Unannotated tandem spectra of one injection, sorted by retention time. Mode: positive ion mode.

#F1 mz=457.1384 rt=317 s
over 33%: [130.065 457.138]
8 to 33%: [131.067 199.023 328.080]
up to 8%: [132.072 259.125 260.128 329.082]

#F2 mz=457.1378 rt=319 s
over 33%: [130.065 457.138]
8 to 33%: [131.068 199.022 259.121 328.080]
up to 8%: [283.120]

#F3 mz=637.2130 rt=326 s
over 33%: [475.159]
8 to 33%: [358.102 476.163 477.161 637.209]
up to 8%: [359.104]

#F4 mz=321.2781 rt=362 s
over 33%: [209.152]
8 to 33%: [210.154 321.277]
up to 8%: [127.073 130.063 139.069 158.997]

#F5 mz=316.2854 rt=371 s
over 33%: [244.100 257.107 284.118]
8 to 33%: [243.093 245.104 256.101 258.111]
up to 8%: [149.061 285.122]

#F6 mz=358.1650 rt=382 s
over 33%: [131.002 156.036]
8 to 33%: [147.032 149.012 158.995 167.023 177.006 228.056 277.138 293.056 311.062 317.182 335.189 358.164]

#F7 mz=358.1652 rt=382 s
over 33%: [149.012 156.037]
8 to 33%: [131.002 147.032 167.021 177.008 191.025 228.058 237.063 277.137 293.053 311.068 317.180 335.190]

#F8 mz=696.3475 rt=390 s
over 33%: [261.221 353.270]
8 to 33%: [109.103 130.064 243.211 262.228 277.142 335.258 354.274 358.157 358.673 471.172 537.306 693.434]

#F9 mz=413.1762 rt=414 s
over 33%: [133.065]
8 to 33%: [130.067 134.067 156.075 373.160]
up to 8%: [105.070 151.078 269.108 296.118 337.209 374.159 413.180]

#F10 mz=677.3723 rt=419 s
over 33%: [677.375]
8 to 33%: [265.253 339.291]
up to 8%: [130.065 347.092 515.311]

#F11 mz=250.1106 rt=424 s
over 33%: [118.921 136.931 154.942 172.953 190.963 200.983 218.994]
8 to 33%: [164.962 182.972]
up to 8%: [93.073 208.974 210.968 228.979 246.988]

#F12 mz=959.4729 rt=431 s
over 33%: [499.215 959.471]
8 to 33%: [335.261 471.182 500.220]
up to 8%: [257.010 317.180 335.190 425.177 472.189 481.207 501.221 505.230 681.253]

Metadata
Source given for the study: food metagenome
Acquired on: maXis
Treatment: raw
Material: brussel sprout
Extract: ethanol
Method: C18 RP-UHPLC, maXis Impact QTOF, positive mode
Title: Qiime2 Metabolomics Plugin - Tutorial - Categorical Data
Tags: categorical data, food
